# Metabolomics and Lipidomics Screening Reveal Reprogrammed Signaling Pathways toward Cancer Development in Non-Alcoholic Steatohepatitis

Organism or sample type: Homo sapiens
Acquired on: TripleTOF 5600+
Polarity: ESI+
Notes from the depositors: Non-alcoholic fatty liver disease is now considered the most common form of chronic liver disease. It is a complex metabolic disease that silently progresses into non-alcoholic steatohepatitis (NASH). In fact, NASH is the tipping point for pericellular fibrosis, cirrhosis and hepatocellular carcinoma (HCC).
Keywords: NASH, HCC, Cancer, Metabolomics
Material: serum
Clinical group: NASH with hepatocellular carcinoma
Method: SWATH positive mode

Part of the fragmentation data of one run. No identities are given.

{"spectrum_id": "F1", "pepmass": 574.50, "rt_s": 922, "ms2": [[464.280, 1000], [465.288, 233], [466.287, 130], [482.292, 275], [517.324, 123], [551.292, 202], [552.189, 127], [559.301, 212], [561.315, 249], [563.335, 246], [564.332, 141], [565.341, 139], [566.232, 131], [566.374, 362], [567.162, 257], [568.160, 199], [569.198, 632], [570.197, 190]]}

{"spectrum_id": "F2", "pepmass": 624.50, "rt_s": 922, "ms2": [[194.116, 246], [303.170, 376], [313.155, 473], [317.186, 665], [341.126, 261], [355.067, 284], [478.234, 359], [482.264, 317], [603.320, 1000], [604.322, 612], [605.328, 469], [607.350, 735], [608.353, 346], [610.182, 439], [611.187, 323], [612.182, 239], [615.245, 299], [621.217, 279]]}

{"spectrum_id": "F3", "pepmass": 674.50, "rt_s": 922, "ms2": [[280.264, 700], [298.277, 748], [429.093, 294], [465.157, 251], [480.128, 444], [481.133, 574], [651.350, 517], [652.378, 337], [653.204, 493], [655.217, 364], [658.296, 263], [658.383, 323], [659.268, 1000], [660.281, 520], [661.377, 413], [664.381, 336], [667.289, 464], [669.259, 640]]}

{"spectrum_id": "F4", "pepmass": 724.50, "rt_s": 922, "ms2": [[313.155, 353], [409.162, 275], [630.434, 288], [697.223, 351], [702.225, 359], [702.331, 297], [705.343, 410], [706.201, 383], [706.327, 233], [706.402, 290], [707.211, 255], [709.316, 1000], [710.366, 788], [711.379, 369], [713.268, 498], [714.274, 292], [715.260, 412], [715.370, 277]]}

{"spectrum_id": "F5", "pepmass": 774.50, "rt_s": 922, "ms2": [[280.263, 534], [409.157, 1000], [425.137, 524], [753.196, 520], [753.485, 480], [754.346, 480], [756.249, 696], [758.215, 812], [759.207, 614], [760.421, 590], [761.386, 768], [763.340, 613], [767.228, 568], [768.342, 462], [768.470, 527], [771.450, 526], [772.361, 526], [772.576, 482]]}

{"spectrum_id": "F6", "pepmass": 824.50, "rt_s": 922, "ms2": [[425.138, 766], [547.217, 592], [801.398, 555], [802.439, 606], [803.295, 367], [804.433, 495], [805.504, 510], [806.340, 623], [806.502, 625], [807.221, 382], [807.415, 656], [808.430, 508], [811.452, 352], [817.406, 678], [818.490, 1000], [820.529, 403], [821.310, 352], [821.429, 483]]}

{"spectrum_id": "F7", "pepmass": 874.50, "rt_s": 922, "ms2": [[416.213, 490], [569.221, 555], [577.516, 596], [578.525, 560], [842.252, 461], [854.391, 467], [854.862, 591], [855.437, 891], [857.989, 467], [859.265, 661], [859.578, 720], [860.511, 532], [863.147, 513], [864.428, 1000], [865.446, 510], [866.575, 641], [869.567, 536], [872.526, 646]]}

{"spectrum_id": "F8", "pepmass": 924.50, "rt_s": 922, "ms2": [[120.080, 772], [416.213, 788], [702.336, 575], [906.250, 793], [906.504, 728], [906.989, 570], [907.974, 570], [909.459, 568], [910.941, 569], [912.398, 1000], [914.336, 754], [914.767, 718], [916.519, 759], [918.241, 593], [919.585, 717], [921.185, 594], [921.826, 717], [922.507, 821]]}

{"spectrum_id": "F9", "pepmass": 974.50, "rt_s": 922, "ms2": [[120.081, 835], [416.209, 801], [585.174, 1000], [702.333, 927], [944.461, 688], [955.478, 690], [956.369, 672], [956.459, 688], [957.590, 690], [959.415, 735], [961.972, 732], [962.903, 778], [963.073, 673], [966.549, 672], [967.477, 933], [968.519, 697], [972.325, 979], [972.565, 700]]}

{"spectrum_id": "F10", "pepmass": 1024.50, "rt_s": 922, "ms2": [[416.215, 1000], [585.178, 570], [645.323, 474], [982.763, 397], [999.252, 462], [1000.623, 401], [1003.503, 403], [1004.043, 465], [1005.581, 434], [1005.809, 481], [1006.547, 421], [1009.059, 529], [1009.472, 437], [1010.096, 403], [1014.229, 434], [1016.496, 501], [1021.432, 500], [1021.609, 424]]}

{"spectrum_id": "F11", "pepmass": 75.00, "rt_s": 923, "ms2": [[53.001, 123], [53.040, 42], [55.052, 21], [56.048, 58], [56.961, 22], [58.065, 91], [59.049, 1000], [60.047, 53], [60.079, 56], [61.033, 151], [67.054, 59], [69.043, 233], [70.064, 69], [73.064, 41]]}

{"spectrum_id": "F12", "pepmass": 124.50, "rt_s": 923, "ms2": [[58.065, 744], [59.048, 325], [59.071, 145], [65.038, 132], [72.080, 264], [73.064, 211], [77.038, 96], [79.054, 97], [91.051, 127], [93.060, 90], [100.075, 70], [108.077, 85], [109.011, 81], [114.092, 133], [118.085, 1000], [120.071, 102], [121.026, 103], [122.097, 150]]}

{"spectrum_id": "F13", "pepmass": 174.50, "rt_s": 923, "ms2": [[84.960, 281], [89.062, 342], [93.056, 212], [102.090, 203], [107.047, 261], [115.056, 208], [118.068, 203], [135.042, 506], [135.103, 263], [141.069, 208], [149.025, 595], [155.066, 313], [158.099, 385], [158.154, 1000], [159.075, 326], [162.111, 637], [167.086, 268], [170.095, 228]]}

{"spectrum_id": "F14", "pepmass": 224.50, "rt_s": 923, "ms2": [[91.052, 182], [93.067, 158], [95.083, 159], [121.064, 223], [133.100, 136], [135.078, 147], [149.022, 1000], [159.065, 229], [165.053, 277], [177.055, 161], [177.127, 134], [205.155, 434], [214.089, 139], [214.251, 791], [217.102, 233], [220.178, 145], [221.164, 180], [222.108, 180]]}

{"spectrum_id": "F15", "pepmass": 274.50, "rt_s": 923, "ms2": [[57.069, 30], [95.085, 24], [109.100, 26], [121.029, 40], [149.023, 1000], [150.025, 135], [175.109, 22], [201.047, 47], [205.085, 89], [249.183, 26], [250.253, 69], [251.244, 30], [256.299, 299], [257.302, 55], [262.141, 32], [262.255, 41], [265.182, 42], [270.281, 30]]}

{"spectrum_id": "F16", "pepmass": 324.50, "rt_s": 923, "ms2": [[98.984, 530], [112.897, 214], [133.101, 171], [174.991, 254], [251.001, 174], [277.216, 260], [278.220, 171], [279.234, 1000], [283.187, 189], [293.197, 206], [295.224, 180], [297.247, 198], [307.247, 251], [311.212, 184], [312.325, 752], [313.330, 272], [314.344, 687], [321.151, 256]]}

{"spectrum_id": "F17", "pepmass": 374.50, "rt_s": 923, "ms2": [[85.029, 159], [105.070, 200], [149.024, 295], [267.123, 163], [268.266, 904], [351.194, 667], [352.207, 292], [353.210, 1000], [354.215, 353], [355.076, 169], [355.220, 214], [356.276, 178], [358.296, 939], [359.299, 293], [365.171, 176], [367.192, 372], [369.254, 322], [371.329, 215]]}

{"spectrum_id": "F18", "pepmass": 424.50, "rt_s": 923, "ms2": [[119.049, 260], [267.122, 338], [373.249, 156], [401.137, 241], [402.147, 172], [407.227, 208], [409.168, 1000], [409.281, 367], [410.172, 318], [410.286, 205], [411.289, 241], [414.223, 164], [414.300, 181], [415.242, 303], [415.309, 296], [418.217, 195], [421.242, 247], [422.251, 189]]}

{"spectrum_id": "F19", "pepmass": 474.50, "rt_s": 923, "ms2": [[184.073, 384], [287.142, 364], [299.142, 409], [341.019, 302], [429.092, 242], [429.301, 1000], [430.304, 292], [444.160, 211], [445.124, 370], [459.191, 148], [461.230, 209], [463.258, 271], [464.282, 565], [465.281, 271], [468.317, 479], [469.303, 185], [471.288, 133], [472.297, 141]]}

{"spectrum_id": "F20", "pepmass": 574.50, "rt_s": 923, "ms2": [[464.284, 1000], [465.284, 297], [482.294, 159], [517.329, 155], [551.293, 172], [559.303, 224], [561.320, 453], [563.338, 386], [564.341, 164], [565.332, 247], [566.227, 266], [566.379, 440], [567.161, 395], [568.162, 163], [569.200, 727], [570.207, 269], [571.248, 208], [572.219, 180]]}

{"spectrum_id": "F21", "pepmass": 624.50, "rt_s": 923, "ms2": [[303.170, 398], [313.155, 486], [317.188, 657], [355.072, 319], [478.235, 334], [479.240, 206], [482.266, 448], [603.319, 1000], [604.323, 562], [605.338, 346], [606.346, 206], [607.351, 920], [608.351, 453], [610.180, 498], [611.182, 341], [612.185, 224], [615.252, 344], [621.212, 328]]}

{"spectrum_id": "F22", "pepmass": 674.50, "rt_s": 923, "ms2": [[280.262, 693], [298.271, 667], [429.083, 352], [480.127, 387], [481.135, 721], [558.211, 361], [651.233, 333], [651.358, 619], [652.373, 428], [653.196, 675], [654.215, 329], [655.208, 329], [659.260, 1000], [660.264, 374], [667.311, 338], [668.211, 639], [669.232, 794], [670.263, 295]]}

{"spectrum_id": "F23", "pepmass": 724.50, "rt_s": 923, "ms2": [[298.273, 464], [313.152, 610], [383.329, 487], [409.163, 688], [425.138, 683], [457.196, 533], [697.229, 645], [701.282, 444], [703.392, 535], [707.350, 511], [709.317, 612], [710.369, 727], [710.441, 563], [711.354, 472], [712.437, 587], [713.275, 628], [714.271, 1000], [715.253, 590]]}

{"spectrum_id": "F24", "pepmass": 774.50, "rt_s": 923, "ms2": [[280.261, 500], [298.273, 517], [409.163, 497], [750.465, 614], [751.320, 524], [755.429, 455], [757.317, 542], [758.234, 1000], [758.457, 425], [759.236, 603], [759.457, 411], [760.264, 397], [762.354, 398], [763.384, 546], [764.356, 413], [769.483, 412], [770.479, 458], [771.323, 444]]}

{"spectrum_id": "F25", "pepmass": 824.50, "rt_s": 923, "ms2": [[120.079, 652], [425.135, 1000], [529.223, 583], [774.901, 588], [801.444, 646], [803.348, 510], [804.453, 767], [804.516, 975], [805.457, 649], [806.490, 954], [807.458, 560], [807.582, 581], [808.403, 558], [809.367, 930], [815.328, 745], [815.447, 586], [819.468, 796], [820.464, 537]]}

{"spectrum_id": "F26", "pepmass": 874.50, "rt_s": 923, "ms2": [[120.082, 579], [482.114, 543], [569.194, 783], [577.517, 1000], [579.532, 822], [825.540, 610], [853.419, 742], [854.396, 625], [856.434, 707], [858.963, 587], [859.452, 546], [859.536, 585], [860.274, 900], [860.557, 567], [862.449, 587], [863.995, 664], [868.412, 628], [872.403, 589]]}

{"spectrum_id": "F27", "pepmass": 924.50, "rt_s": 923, "ms2": [[120.081, 693], [416.217, 639], [607.328, 555], [808.298, 546], [893.546, 615], [906.360, 541], [907.486, 760], [908.255, 520], [909.304, 1000], [909.472, 521], [910.547, 521], [910.951, 677], [912.235, 583], [912.539, 580], [916.149, 560], [917.268, 661], [919.466, 664], [922.543, 762]]}

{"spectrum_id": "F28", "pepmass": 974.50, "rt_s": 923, "ms2": [[120.079, 522], [136.074, 500], [416.213, 1000], [585.179, 574], [702.341, 467], [951.432, 574], [953.524, 480], [956.238, 494], [957.870, 511], [959.442, 624], [960.426, 651], [963.989, 562], [965.500, 469], [966.525, 454], [969.514, 486], [970.066, 533], [970.585, 674], [971.161, 563]]}

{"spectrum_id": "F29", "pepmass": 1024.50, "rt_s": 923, "ms2": [[120.081, 398], [288.153, 448], [416.216, 1000], [1005.669, 543], [1006.652, 375], [1007.672, 350], [1009.670, 351], [1009.971, 460], [1015.264, 437], [1015.619, 387], [1015.802, 388], [1018.792, 415], [1019.406, 328], [1019.539, 438], [1020.467, 341], [1021.797, 390], [1022.153, 487], [1022.521, 354]]}

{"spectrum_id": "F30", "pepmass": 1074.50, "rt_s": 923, "ms2": [[288.161, 264], [398.193, 271], [416.216, 1000], [585.182, 385], [645.311, 328], [684.323, 293], [702.360, 324], [815.437, 292], [816.449, 293], [1028.512, 328], [1042.713, 297], [1052.941, 331], [1057.476, 312], [1061.597, 268], [1064.394, 355], [1066.482, 506], [1069.718, 258], [1072.733, 281]]}

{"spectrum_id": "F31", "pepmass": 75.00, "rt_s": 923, "ms2": [[50.014, 24], [53.001, 131], [53.039, 33], [56.048, 51], [57.033, 25], [59.049, 1000], [60.044, 64], [60.053, 26], [60.077, 27], [61.035, 101], [67.052, 55], [69.044, 89], [70.062, 103], [72.042, 38], [72.083, 62]]}

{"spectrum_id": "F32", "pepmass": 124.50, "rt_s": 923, "ms2": [[58.065, 595], [59.048, 212], [59.072, 252], [65.038, 247], [72.079, 103], [73.064, 244], [77.037, 90], [91.053, 112], [93.055, 91], [94.062, 73], [101.066, 76], [108.077, 67], [114.087, 134], [118.086, 1000], [119.094, 74], [120.085, 71], [121.028, 138], [122.095, 75]]}

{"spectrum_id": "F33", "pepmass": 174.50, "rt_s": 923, "ms2": [[59.049, 166], [77.039, 147], [91.056, 148], [102.093, 132], [107.050, 135], [112.896, 147], [117.060, 132], [121.100, 165], [133.064, 131], [135.042, 345], [135.101, 146], [149.023, 378], [152.062, 135], [156.076, 138], [158.153, 1000], [162.111, 264], [163.039, 145], [170.095, 143]]}

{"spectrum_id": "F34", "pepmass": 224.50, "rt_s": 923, "ms2": [[91.052, 202], [95.084, 184], [121.063, 238], [129.070, 189], [140.999, 213], [145.099, 236], [149.022, 1000], [159.064, 340], [165.052, 201], [175.149, 259], [177.053, 230], [177.126, 230], [193.158, 189], [205.157, 863], [207.166, 210], [214.252, 695], [220.179, 412], [222.115, 272]]}

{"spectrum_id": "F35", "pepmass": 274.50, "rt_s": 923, "ms2": [[55.055, 30], [57.070, 36], [67.054, 31], [81.070, 26], [91.056, 26], [95.085, 32], [121.030, 52], [121.100, 28], [133.101, 30], [149.024, 1000], [150.027, 129], [201.047, 38], [205.087, 102], [250.255, 46], [256.302, 220], [257.303, 49], [262.254, 51], [265.180, 31]]}

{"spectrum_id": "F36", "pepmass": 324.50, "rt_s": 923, "ms2": [[98.985, 537], [133.099, 179], [173.145, 172], [174.994, 338], [240.230, 182], [265.184, 215], [277.220, 333], [278.214, 202], [279.234, 1000], [280.238, 315], [293.214, 236], [295.234, 181], [307.250, 343], [311.198, 243], [312.327, 655], [314.342, 631], [317.115, 231], [321.151, 206]]}

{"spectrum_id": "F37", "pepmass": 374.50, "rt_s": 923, "ms2": [[85.027, 313], [105.069, 241], [119.049, 179], [149.023, 444], [268.264, 1000], [269.263, 200], [341.212, 124], [351.199, 370], [352.209, 147], [353.212, 699], [354.232, 208], [355.074, 153], [355.215, 196], [358.297, 788], [359.306, 231], [362.228, 134], [367.200, 155], [369.264, 132]]}

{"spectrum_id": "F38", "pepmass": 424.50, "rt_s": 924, "ms2": [[119.047, 224], [267.124, 352], [385.300, 171], [387.183, 209], [401.140, 257], [402.145, 226], [409.163, 1000], [409.281, 470], [410.168, 278], [411.151, 171], [411.284, 225], [413.289, 245], [414.210, 562], [415.221, 233], [415.307, 188], [417.190, 210], [419.231, 325], [422.260, 211]]}

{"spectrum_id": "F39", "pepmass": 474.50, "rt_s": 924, "ms2": [[184.072, 179], [287.138, 176], [299.137, 206], [341.018, 130], [429.079, 111], [429.300, 1000], [430.096, 71], [430.303, 308], [444.153, 136], [445.122, 176], [446.115, 68], [447.307, 128], [463.248, 92], [464.284, 253], [465.281, 210], [467.279, 68], [468.310, 233], [469.304, 94]]}

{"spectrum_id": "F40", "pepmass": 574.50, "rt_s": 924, "ms2": [[464.287, 1000], [465.293, 300], [482.295, 233], [500.305, 135], [517.329, 197], [551.195, 136], [555.269, 120], [556.301, 126], [557.310, 149], [559.301, 263], [561.321, 361], [562.330, 119], [563.336, 225], [566.229, 139], [566.384, 323], [567.167, 283], [569.201, 578], [570.200, 156]]}

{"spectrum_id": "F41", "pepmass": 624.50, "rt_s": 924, "ms2": [[303.174, 284], [313.158, 371], [317.188, 550], [341.133, 253], [355.073, 386], [478.238, 292], [479.244, 297], [482.265, 290], [520.235, 270], [603.323, 1000], [604.324, 467], [607.352, 845], [608.358, 439], [610.188, 575], [611.183, 353], [612.186, 307], [615.252, 325], [621.214, 279]]}

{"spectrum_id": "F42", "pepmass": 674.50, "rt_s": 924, "ms2": [[280.263, 956], [298.271, 1000], [429.090, 467], [459.352, 355], [480.132, 433], [481.139, 553], [558.207, 468], [651.225, 416], [651.371, 724], [652.382, 416], [653.200, 530], [657.238, 377], [659.269, 804], [660.280, 369], [660.350, 337], [661.257, 395], [668.206, 405], [669.260, 703]]}

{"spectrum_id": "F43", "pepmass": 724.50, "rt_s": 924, "ms2": [[313.159, 406], [337.230, 447], [383.329, 449], [401.341, 441], [409.158, 724], [425.131, 1000], [457.196, 627], [659.270, 518], [697.230, 483], [701.229, 510], [705.332, 440], [706.179, 438], [709.303, 621], [710.385, 685], [713.287, 956], [714.384, 489], [716.357, 761], [722.442, 443]]}

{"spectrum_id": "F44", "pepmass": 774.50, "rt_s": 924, "ms2": [[298.273, 340], [409.156, 389], [477.089, 339], [750.265, 422], [751.447, 469], [753.405, 536], [756.505, 524], [757.256, 339], [758.239, 1000], [759.219, 870], [760.221, 387], [761.342, 399], [764.381, 527], [768.466, 458], [769.494, 430], [770.277, 344], [772.294, 345], [772.413, 458]]}

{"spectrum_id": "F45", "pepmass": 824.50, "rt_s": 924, "ms2": [[425.136, 982], [547.217, 625], [804.393, 939], [804.471, 1000], [805.557, 551], [806.498, 908], [806.578, 631], [807.479, 888], [807.589, 574], [808.461, 700], [815.438, 967], [815.982, 593], [817.374, 616], [818.427, 541], [818.494, 653], [819.448, 634], [820.521, 597], [821.421, 821]]}

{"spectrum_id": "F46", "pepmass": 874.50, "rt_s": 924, "ms2": [[120.082, 867], [416.213, 596], [569.210, 832], [815.446, 742], [841.142, 798], [851.767, 710], [852.657, 971], [856.434, 613], [857.374, 804], [857.468, 640], [858.579, 809], [859.444, 831], [861.462, 952], [865.518, 619], [865.790, 693], [865.953, 881], [869.124, 833], [869.465, 1000]]}

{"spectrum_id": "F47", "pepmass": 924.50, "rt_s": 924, "ms2": [[120.082, 637], [416.215, 814], [816.412, 647], [903.457, 659], [906.508, 908], [906.879, 780], [909.310, 620], [909.500, 912], [910.361, 681], [910.792, 763], [911.433, 640], [912.407, 746], [915.445, 1000], [915.617, 770], [917.442, 769], [920.503, 814], [921.545, 645], [922.469, 647]]}

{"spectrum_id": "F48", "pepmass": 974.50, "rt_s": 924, "ms2": [[120.082, 470], [136.077, 471], [416.214, 1000], [702.353, 490], [951.436, 508], [953.521, 494], [954.644, 455], [956.542, 796], [958.172, 482], [959.087, 493], [962.944, 597], [964.505, 523], [965.319, 471], [965.520, 432], [965.995, 471], [968.625, 484], [969.586, 474], [972.134, 552]]}

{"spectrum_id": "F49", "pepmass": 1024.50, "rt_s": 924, "ms2": [[288.156, 501], [416.214, 1000], [702.361, 517], [1001.866, 645], [1002.560, 533], [1006.875, 412], [1007.108, 410], [1007.462, 412], [1009.578, 482], [1015.386, 413], [1016.984, 470], [1018.352, 400], [1019.433, 386], [1019.649, 386], [1019.781, 481], [1021.283, 498], [1022.441, 388], [1022.948, 443]]}

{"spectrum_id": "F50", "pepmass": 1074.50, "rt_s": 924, "ms2": [[416.214, 1000], [569.211, 350], [585.167, 672], [702.352, 556], [1049.835, 350], [1050.307, 350], [1050.528, 379], [1053.046, 394], [1056.201, 354], [1060.481, 367], [1062.614, 354], [1064.216, 355], [1065.003, 341], [1065.246, 368], [1065.779, 451], [1066.117, 435], [1068.947, 354], [1071.450, 327]]}

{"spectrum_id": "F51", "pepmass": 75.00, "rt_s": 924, "ms2": [[51.023, 69], [52.031, 23], [53.000, 271], [55.054, 36], [56.050, 168], [57.058, 123], [59.049, 1000], [60.078, 151], [61.027, 50], [69.044, 148], [70.046, 41], [70.062, 81], [72.044, 55], [72.079, 41]]}

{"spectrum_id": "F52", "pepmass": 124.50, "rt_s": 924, "ms2": [[56.050, 63], [58.064, 443], [59.048, 290], [59.071, 125], [60.081, 75], [65.038, 229], [67.045, 83], [70.064, 73], [72.079, 136], [73.062, 125], [77.038, 83], [91.052, 133], [108.076, 62], [109.072, 76], [118.084, 1000], [119.088, 85], [121.030, 150], [122.094, 92]]}

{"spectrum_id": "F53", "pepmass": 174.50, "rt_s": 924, "ms2": [[57.069, 289], [59.049, 245], [65.037, 240], [73.065, 254], [91.054, 297], [93.062, 240], [102.091, 265], [105.067, 290], [107.047, 250], [121.025, 250], [133.063, 334], [135.042, 579], [135.108, 240], [149.020, 886], [158.096, 306], [158.152, 1000], [162.109, 413], [163.039, 308]]}

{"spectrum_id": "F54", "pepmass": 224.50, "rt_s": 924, "ms2": [[93.068, 226], [119.083, 155], [121.065, 196], [149.022, 1000], [159.066, 229], [163.041, 153], [165.052, 280], [166.060, 155], [175.147, 158], [177.053, 155], [177.128, 160], [205.157, 724], [206.161, 215], [214.251, 843], [215.258, 204], [217.107, 193], [219.175, 225], [220.181, 227]]}

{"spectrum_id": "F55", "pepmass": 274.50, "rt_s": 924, "ms2": [[57.070, 30], [67.055, 30], [95.086, 36], [121.029, 35], [149.024, 1000], [150.028, 129], [195.105, 30], [201.051, 35], [205.088, 60], [250.255, 82], [251.181, 41], [256.303, 276], [257.305, 66], [262.257, 73], [263.252, 34], [265.181, 41], [266.160, 51], [270.283, 54]]}

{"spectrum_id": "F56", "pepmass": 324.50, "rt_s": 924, "ms2": [[98.985, 433], [112.896, 137], [133.100, 204], [174.992, 309], [185.123, 155], [271.172, 157], [277.215, 219], [279.234, 1000], [280.233, 170], [283.189, 212], [301.151, 227], [303.093, 136], [307.253, 173], [311.223, 142], [312.325, 668], [313.333, 161], [314.342, 717], [318.283, 144]]}

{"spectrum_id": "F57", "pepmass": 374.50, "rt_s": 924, "ms2": [[85.027, 186], [105.069, 149], [119.050, 154], [129.055, 104], [149.021, 202], [268.264, 778], [269.265, 143], [293.189, 114], [299.225, 124], [351.196, 400], [353.209, 620], [354.218, 258], [358.297, 1000], [359.301, 269], [365.164, 119], [367.198, 180], [369.264, 139], [371.326, 134]]}

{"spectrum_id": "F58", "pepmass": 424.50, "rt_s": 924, "ms2": [[119.049, 246], [267.122, 449], [376.265, 159], [387.182, 195], [401.142, 284], [403.174, 212], [409.160, 945], [409.277, 471], [410.164, 253], [410.285, 197], [411.165, 166], [411.285, 201], [414.215, 1000], [414.298, 214], [415.216, 395], [416.218, 178], [418.218, 217], [421.235, 189]]}

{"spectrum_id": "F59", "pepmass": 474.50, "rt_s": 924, "ms2": [[184.073, 114], [287.141, 97], [299.140, 136], [341.016, 87], [385.310, 56], [429.091, 65], [429.301, 1000], [430.307, 335], [431.304, 71], [444.155, 99], [445.124, 118], [447.312, 100], [463.246, 90], [464.284, 188], [465.298, 202], [466.303, 71], [468.317, 106], [471.286, 82]]}

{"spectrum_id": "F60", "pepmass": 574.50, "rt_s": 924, "ms2": [[464.280, 1000], [465.283, 390], [482.292, 237], [499.315, 113], [517.333, 134], [551.291, 159], [553.294, 216], [557.321, 116], [559.312, 206], [561.321, 191], [563.331, 275], [564.344, 143], [566.228, 150], [566.378, 351], [567.166, 287], [568.155, 112], [569.199, 587], [570.203, 182]]}

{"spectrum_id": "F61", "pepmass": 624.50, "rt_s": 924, "ms2": [[299.138, 229], [303.171, 295], [313.154, 381], [317.187, 554], [355.074, 392], [478.230, 304], [479.240, 331], [482.265, 276], [603.321, 1000], [604.325, 521], [605.334, 255], [607.351, 876], [608.354, 345], [610.186, 603], [611.185, 398], [612.184, 268], [615.254, 400], [621.218, 343]]}

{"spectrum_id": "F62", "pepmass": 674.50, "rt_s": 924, "ms2": [[280.265, 971], [298.270, 897], [341.020, 381], [429.089, 408], [441.334, 590], [481.137, 597], [635.373, 392], [651.222, 463], [651.360, 879], [653.203, 875], [657.346, 489], [659.261, 1000], [659.357, 377], [660.278, 683], [661.307, 507], [667.286, 534], [668.213, 388], [669.255, 987]]}

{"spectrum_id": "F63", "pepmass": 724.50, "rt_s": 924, "ms2": [[298.273, 294], [409.166, 478], [425.135, 376], [457.206, 276], [595.384, 323], [647.298, 296], [651.338, 312], [691.294, 291], [702.267, 268], [706.390, 494], [707.410, 269], [709.311, 403], [710.379, 1000], [711.371, 565], [713.284, 605], [716.371, 270], [721.345, 312], [724.495, 337]]}

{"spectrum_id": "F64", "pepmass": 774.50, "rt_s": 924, "ms2": [[184.074, 511], [409.165, 928], [425.140, 583], [750.455, 542], [752.105, 794], [757.292, 989], [758.237, 887], [758.456, 654], [759.232, 761], [759.409, 503], [760.212, 674], [761.382, 802], [763.404, 655], [767.425, 634], [769.281, 1000], [770.406, 594], [770.498, 594], [770.533, 509]]}

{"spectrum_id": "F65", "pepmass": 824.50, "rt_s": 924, "ms2": [[120.080, 399], [425.134, 593], [547.223, 645], [799.440, 583], [803.427, 621], [804.490, 866], [805.479, 556], [805.696, 425], [806.528, 1000], [806.591, 475], [807.257, 588], [807.475, 443], [807.574, 407], [809.381, 705], [811.597, 591], [816.445, 428], [818.473, 642], [820.543, 512]]}

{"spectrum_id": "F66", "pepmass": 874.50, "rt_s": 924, "ms2": [[120.079, 545], [579.529, 466], [678.390, 567], [852.457, 549], [853.004, 421], [853.788, 457], [855.400, 903], [856.482, 512], [857.375, 531], [859.273, 461], [862.422, 603], [865.379, 445], [866.444, 675], [867.460, 1000], [867.806, 496], [868.471, 445], [872.409, 410], [872.522, 787]]}

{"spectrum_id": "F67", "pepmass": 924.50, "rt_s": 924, "ms2": [[120.078, 941], [416.214, 894], [702.339, 711], [902.455, 947], [903.519, 968], [907.033, 736], [908.328, 878], [909.416, 764], [909.475, 832], [911.395, 694], [913.275, 881], [914.954, 836], [916.883, 691], [917.655, 670], [919.052, 864], [920.489, 932], [921.499, 1000], [922.685, 654]]}

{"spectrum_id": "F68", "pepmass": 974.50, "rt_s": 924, "ms2": [[120.081, 541], [416.212, 1000], [953.421, 463], [954.395, 477], [955.031, 445], [955.583, 494], [961.880, 575], [962.894, 447], [966.604, 563], [966.770, 432], [967.404, 433], [967.577, 531], [968.636, 690], [968.991, 435], [970.425, 903], [970.625, 758], [971.390, 418], [972.576, 499]]}

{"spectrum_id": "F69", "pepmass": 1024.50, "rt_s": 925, "ms2": [[120.081, 351], [288.157, 441], [416.213, 1000], [569.212, 407], [626.294, 402], [702.341, 371], [1000.544, 366], [1005.234, 401], [1005.539, 324], [1006.557, 356], [1007.490, 443], [1009.465, 325], [1011.173, 335], [1015.189, 324], [1015.784, 604], [1018.861, 370], [1022.397, 360], [1022.590, 390]]}

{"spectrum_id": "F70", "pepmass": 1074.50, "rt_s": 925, "ms2": [[288.159, 599], [416.210, 1000], [585.171, 706], [586.172, 424], [702.344, 560], [1024.847, 435], [1053.592, 520], [1055.801, 442], [1056.818, 471], [1057.518, 456], [1058.729, 669], [1060.434, 424], [1061.992, 620], [1062.913, 507], [1067.591, 489], [1068.227, 554], [1069.811, 523], [1071.479, 427]]}

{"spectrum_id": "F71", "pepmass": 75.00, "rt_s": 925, "ms2": [[53.000, 98], [55.054, 60], [56.049, 60], [56.965, 30], [58.026, 20], [59.047, 1000], [60.047, 85], [60.081, 83], [61.036, 168], [63.995, 21], [65.038, 71], [67.049, 22], [69.042, 400], [70.065, 22]]}

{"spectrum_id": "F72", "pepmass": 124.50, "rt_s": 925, "ms2": [[58.063, 823], [59.048, 360], [59.072, 258], [65.037, 186], [72.078, 122], [73.063, 115], [77.037, 89], [79.052, 102], [81.068, 95], [93.054, 115], [107.073, 105], [108.077, 139], [109.008, 106], [114.092, 148], [115.052, 94], [118.084, 1000], [121.029, 213], [122.094, 97]]}

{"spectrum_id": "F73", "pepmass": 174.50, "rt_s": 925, "ms2": [[55.054, 146], [69.071, 177], [73.064, 158], [83.052, 147], [84.960, 234], [89.061, 192], [91.054, 204], [105.071, 180], [135.044, 479], [149.023, 769], [153.097, 217], [157.097, 158], [158.154, 1000], [159.081, 140], [162.110, 206], [170.097, 193], [171.148, 158], [172.117, 182]]}

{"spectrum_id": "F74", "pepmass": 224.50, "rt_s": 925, "ms2": [[55.053, 166], [91.052, 170], [93.068, 288], [95.081, 204], [119.087, 172], [121.063, 189], [131.084, 164], [149.023, 1000], [159.065, 167], [165.055, 233], [175.146, 171], [177.054, 195], [177.125, 214], [205.158, 971], [206.160, 192], [214.254, 785], [219.176, 207], [220.184, 280]]}
